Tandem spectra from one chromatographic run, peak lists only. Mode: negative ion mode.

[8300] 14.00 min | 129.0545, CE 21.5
# > 15 %
69.9290, 85.0281
# ≤ 15 %
70.9117, 84.9840, 98.0244, 129.0541

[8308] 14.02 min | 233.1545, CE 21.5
# > 15 %
233.1541
# ≤ 15 %
58.9527, 70.9490

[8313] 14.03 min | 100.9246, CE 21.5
# > 15 %
100.9246
# ≤ 15 %
56.9563

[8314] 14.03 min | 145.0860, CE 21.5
# > 15 %
100.9322, 101.0593, 115.9194
# ≤ 15 %
71.0584, 71.0624, 83.0488, 99.0802, 99.9242, 101.9324, 116.9195, 116.9274, 145.0861

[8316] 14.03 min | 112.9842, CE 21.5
# > 15 %
68.9943
# ≤ 15 %
112.9842

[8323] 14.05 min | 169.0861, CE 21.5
# > 15 %
68.8806, 125.0959, 169.0861
# ≤ 15 %
66.8844, 71.0490, 97.0645, 125.0594

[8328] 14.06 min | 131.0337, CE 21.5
# > 15 %
85.0644, 87.0436, 99.9243, 113.9249, 131.0339
# ≤ 15 %
58.0288, 73.0078

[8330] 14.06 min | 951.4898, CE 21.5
# > 15 %
146.9223, 147.9201, 149.9358, 192.9281, 193.9260
# ≤ 15 %
90.9319, 91.9299, 102.9321, 138.9296, 148.9378, 165.0388, 176.1626, 196.2121, 219.1557, 219.1737, 344.0622, 479.5174, 506.7273

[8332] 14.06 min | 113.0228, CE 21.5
# > 15 %
68.9942

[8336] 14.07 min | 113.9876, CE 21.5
# > 15 %
68.9942, 69.9976, 113.9879
# ≤ 15 %
59.0486, 97.9298

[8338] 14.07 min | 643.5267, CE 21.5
# > 15 %
112.9842
# ≤ 15 %
68.9942, 70.9137, 158.9745

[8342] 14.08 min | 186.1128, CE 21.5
# > 15 %
125.0960, 186.1128
# ≤ 15 %
52.9232, 65.0503, 79.0275, 142.8974, 158.8921

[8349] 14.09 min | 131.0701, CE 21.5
# > 15 %
85.0646, 87.0438, 99.9248, 113.9249, 131.0700

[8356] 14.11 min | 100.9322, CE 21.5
# > 15 %
100.9322
# ≤ 15 %
83.9294

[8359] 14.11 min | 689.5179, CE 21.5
# > 15 %
100.9322, 115.9194, 158.9745
# ≤ 15 %
253.2171, 254.2205, 255.2331, 256.2351

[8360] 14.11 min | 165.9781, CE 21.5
# > 15 %
165.9780
# ≤ 15 %
52.9725, 86.9222, 143.1129

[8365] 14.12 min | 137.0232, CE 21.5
# > 15 %
70.9482, 93.0331, 137.0233
# ≤ 15 %
103.0295

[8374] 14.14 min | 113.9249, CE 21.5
# > 15 %
68.9943, 69.9976, 113.9249
# ≤ 15 %
64.0186, 97.9298

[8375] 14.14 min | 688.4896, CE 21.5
# > 15 %
115.9192, 158.9745, 253.2172, 255.2327, 688.4934
# ≤ 15 %
70.0631, 70.0672, 100.9322, 113.9249, 156.9798, 452.2807, 529.2144

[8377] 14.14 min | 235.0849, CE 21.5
# > 15 %
53.9692, 90.9319, 102.9318, 103.9187, 106.9272, 121.9138, 128.9836, 145.0156, 146.9583, 176.0224, 178.0408

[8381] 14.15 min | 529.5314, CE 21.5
# > 15 %
529.5330
# ≤ 15 %
71.0584, 71.0625, 223.2066, 240.2330, 241.2171, 244.2658, 266.2488, 270.2820, 273.2938, 282.2438, 305.3189, 481.5120, 497.5062, 499.5230

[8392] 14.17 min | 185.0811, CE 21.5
# > 15 %
125.0959, 140.8986, 141.0912, 156.8938, 185.0814
# ≤ 15 %
81.0766, 123.0796

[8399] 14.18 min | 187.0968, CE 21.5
# > 15 %
125.0959, 187.0970
# ≤ 15 %
52.9015, 59.0123, 142.8969, 143.1060, 143.8985, 145.8868, 158.8923, 159.8923, 169.0856

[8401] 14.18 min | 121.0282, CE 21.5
# > 15 %
121.0282
# ≤ 15 %
73.0929, 94.0282

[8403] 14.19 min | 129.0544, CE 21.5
# > 15 %
70.0322, 85.0279, 99.9244, 101.0232
# ≤ 15 %
70.0160, 83.0730, 84.9368, 126.1200, 129.0544

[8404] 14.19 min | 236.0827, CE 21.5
# > 15 %
69.9286, 91.9298, 103.9188, 174.0091, 176.0241, 178.0403, 236.0827
# ≤ 15 %
90.0752, 139.9962, 163.1879

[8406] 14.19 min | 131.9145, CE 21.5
# > 15 %
115.9194
# ≤ 15 %
97.2671, 99.9245, 100.9322

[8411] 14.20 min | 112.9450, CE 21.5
# > 15 %
68.9943

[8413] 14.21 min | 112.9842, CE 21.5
# > 15 %
68.9942
# ≤ 15 %
112.9842

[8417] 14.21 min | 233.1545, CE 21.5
# > 15 %
233.1540
# ≤ 15 %
57.0252, 122.0890, 219.0605

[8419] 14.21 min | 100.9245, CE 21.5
# > 15 %
100.9246
# ≤ 15 %
68.0513

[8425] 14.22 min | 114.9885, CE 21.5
# > 15 %
68.9942, 99.9244
# ≤ 15 %
71.0486, 97.9300

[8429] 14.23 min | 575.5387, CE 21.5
# > 15 %
529.5333
# ≤ 15 %
266.2493

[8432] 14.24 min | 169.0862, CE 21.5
# > 15 %
125.0960, 169.0863
# ≤ 15 %
71.0487, 84.0781, 97.0646, 123.0796, 125.0600

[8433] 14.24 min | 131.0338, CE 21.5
# > 15 %
85.0645, 87.0439, 99.9242, 113.9249, 131.0334

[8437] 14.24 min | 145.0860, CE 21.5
# > 15 %
100.9322, 115.9194
# ≤ 15 %
83.0486, 99.0801, 99.9243, 101.0593, 101.9326, 116.9194, 116.9273

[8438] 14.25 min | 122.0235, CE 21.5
# > 15 %
70.5476, 94.0283, 122.0237
# ≤ 15 %
50.2619, 54.8856, 57.4909, 58.5075, 59.1163, 75.4958, 78.5189, 119.4024

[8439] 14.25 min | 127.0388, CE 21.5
# > 15 %
54.9977, 83.0485, 121.9101, 127.0383

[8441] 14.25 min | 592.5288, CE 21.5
# > 15 %
61.9869
# ≤ 15 %
71.0560, 71.0608, 71.0641, 324.0135, 361.3703, 390.7744, 399.3299

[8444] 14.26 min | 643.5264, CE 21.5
# > 15 %
112.9842
# ≤ 15 %
68.9943

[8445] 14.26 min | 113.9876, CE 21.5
# > 15 %
68.9943, 69.9976, 97.9300, 113.9876

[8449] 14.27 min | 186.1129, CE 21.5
# > 15 %
125.0959, 158.8921, 186.1127
# ≤ 15 %
86.8730, 142.8971, 143.0708

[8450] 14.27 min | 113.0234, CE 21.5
# > 15 %
68.9942

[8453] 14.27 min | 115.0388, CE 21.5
# > 15 %
68.9942, 99.9243
# ≤ 15 %
54.0411, 66.8883, 97.9298, 115.0388

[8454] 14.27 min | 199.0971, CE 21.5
# > 15 %
54.0095, 69.0743, 96.9249, 110.9419, 155.1069, 156.8935, 175.2205, 199.0973
# ≤ 15 %
77.0653, 166.8885

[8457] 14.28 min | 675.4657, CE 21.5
# > 15 %
52.0187, 71.0536, 71.0592, 71.0627, 78.9802, 100.9321, 115.9195, 116.8816, 144.9224, 144.9592, 169.0227, 214.7688, 242.9597, 246.8435, 393.3146, 533.0557

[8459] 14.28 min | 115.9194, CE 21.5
# > 15 %
115.9194
# ≤ 15 %
71.0526, 99.9243

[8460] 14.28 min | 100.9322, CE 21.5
# > 15 %
99.9244, 100.9246, 100.9321
# ≤ 15 %
100.8980, 101.0228

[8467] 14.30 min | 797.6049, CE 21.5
# > 15 %
241.2172, 288.2927, 737.5834
# ≤ 15 %
81.9562, 255.2326, 466.2953

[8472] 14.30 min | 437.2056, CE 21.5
# > 15 %
112.9843
# ≤ 15 %
56.9346, 68.9944, 92.8609, 128.8600, 314.9316, 359.2748, 432.9567

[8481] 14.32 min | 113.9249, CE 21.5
# > 15 %
68.9943, 69.9976, 113.9249
# ≤ 15 %
59.0487, 97.9299

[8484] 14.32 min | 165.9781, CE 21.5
# > 15 %
165.9781
# ≤ 15 %
59.0904, 61.0114

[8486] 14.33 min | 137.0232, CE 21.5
# > 15 %
70.8815, 93.0331, 137.0236
# ≤ 15 %
93.0440, 108.0206

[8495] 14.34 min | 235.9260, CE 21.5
# > 15 %
70.0645, 70.0686, 91.9299, 103.9188, 174.0086, 176.0243, 178.0401
# ≤ 15 %
223.8624

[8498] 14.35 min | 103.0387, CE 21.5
# > 15 %
57.0331, 59.0487, 99.9243, 100.9244, 103.0386

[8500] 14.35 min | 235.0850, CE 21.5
# > 15 %
90.9321, 102.9320, 103.9189, 106.9270, 128.9846, 145.0157, 146.9586, 173.0100, 178.0392, 199.0834, 202.9377
# ≤ 15 %
89.8912, 182.8678

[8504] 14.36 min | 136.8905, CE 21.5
# > 15 %
93.0332, 136.8906
# ≤ 15 %
87.9175, 93.0445

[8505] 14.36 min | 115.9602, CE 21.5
# > 15 %
99.9244
# ≤ 15 %
71.0550

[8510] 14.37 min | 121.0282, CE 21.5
# > 15 %
121.0282
# ≤ 15 %
69.9664, 74.8854, 94.0284

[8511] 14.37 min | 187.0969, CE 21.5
# > 15 %
125.0958, 159.8924, 187.0968
# ≤ 15 %
59.0122, 84.9846, 99.9246, 125.0589, 126.0992, 142.8971, 143.8979, 158.8922, 168.0950, 169.0854, 173.8833

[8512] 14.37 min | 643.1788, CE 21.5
# > 15 %
112.9842, 158.9745
# ≤ 15 %
68.9942, 100.9323, 115.9194

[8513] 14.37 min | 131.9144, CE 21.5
# > 15 %
115.9193
# ≤ 15 %
99.9242, 100.9321

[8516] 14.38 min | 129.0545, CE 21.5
# > 15 %
85.0279, 99.9242, 101.0226, 129.0543

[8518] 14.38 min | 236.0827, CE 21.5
# > 15 %
91.9300, 103.9191, 174.0088, 176.0243, 178.0402, 236.0847
# ≤ 15 %
92.8666

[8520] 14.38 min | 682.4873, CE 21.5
# > 15 %
112.9843
# ≤ 15 %
68.9942, 71.0278, 71.0318, 73.1043, 472.4253

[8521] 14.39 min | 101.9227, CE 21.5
# > 15 %
99.9244, 101.9227
# ≤ 15 %
57.0332, 71.0574, 71.0613, 73.9623

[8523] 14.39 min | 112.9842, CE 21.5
# > 15 %
68.9942
# ≤ 15 %
112.9842

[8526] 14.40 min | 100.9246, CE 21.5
# > 15 %
100.9246
# ≤ 15 %
70.0539, 70.0582, 83.9292

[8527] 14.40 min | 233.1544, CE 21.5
# > 15 %
233.1541
# ≤ 15 %
50.9435, 174.0573, 188.9424

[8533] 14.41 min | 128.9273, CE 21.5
# > 15 %
69.9905, 80.9424, 85.0279, 88.1250, 88.8671, 99.9243

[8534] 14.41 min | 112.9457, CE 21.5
# > 15 %
68.9942

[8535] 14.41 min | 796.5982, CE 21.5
# > 15 %
241.2172, 287.2863, 288.2926, 736.5769, 737.5848
# ≤ 15 %
67.9183, 152.9106, 221.0690, 466.2912

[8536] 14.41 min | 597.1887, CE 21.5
# > 15 %
100.9322, 115.9194, 158.9747
# ≤ 15 %
66.0719, 66.0883, 68.8796, 68.8811, 110.8741, 112.9842, 120.0750

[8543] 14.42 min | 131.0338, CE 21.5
# > 15 %
85.0645, 87.0436, 99.9243, 113.9250, 131.0339
# ≤ 15 %
64.8997, 117.1014

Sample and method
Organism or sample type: Solanum lycopersicum
Mass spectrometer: Thermo Q Exactive Plus Orbitrap
Study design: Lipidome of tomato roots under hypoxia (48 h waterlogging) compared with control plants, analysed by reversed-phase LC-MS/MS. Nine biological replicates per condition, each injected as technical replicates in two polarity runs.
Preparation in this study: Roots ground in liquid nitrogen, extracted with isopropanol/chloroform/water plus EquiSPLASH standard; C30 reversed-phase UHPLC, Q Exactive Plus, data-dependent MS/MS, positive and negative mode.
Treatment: control (no waterlogging)
Material: roots
Strain: Moneymaker
Extract: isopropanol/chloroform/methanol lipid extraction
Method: C30 reversed phase, negative mode
Title: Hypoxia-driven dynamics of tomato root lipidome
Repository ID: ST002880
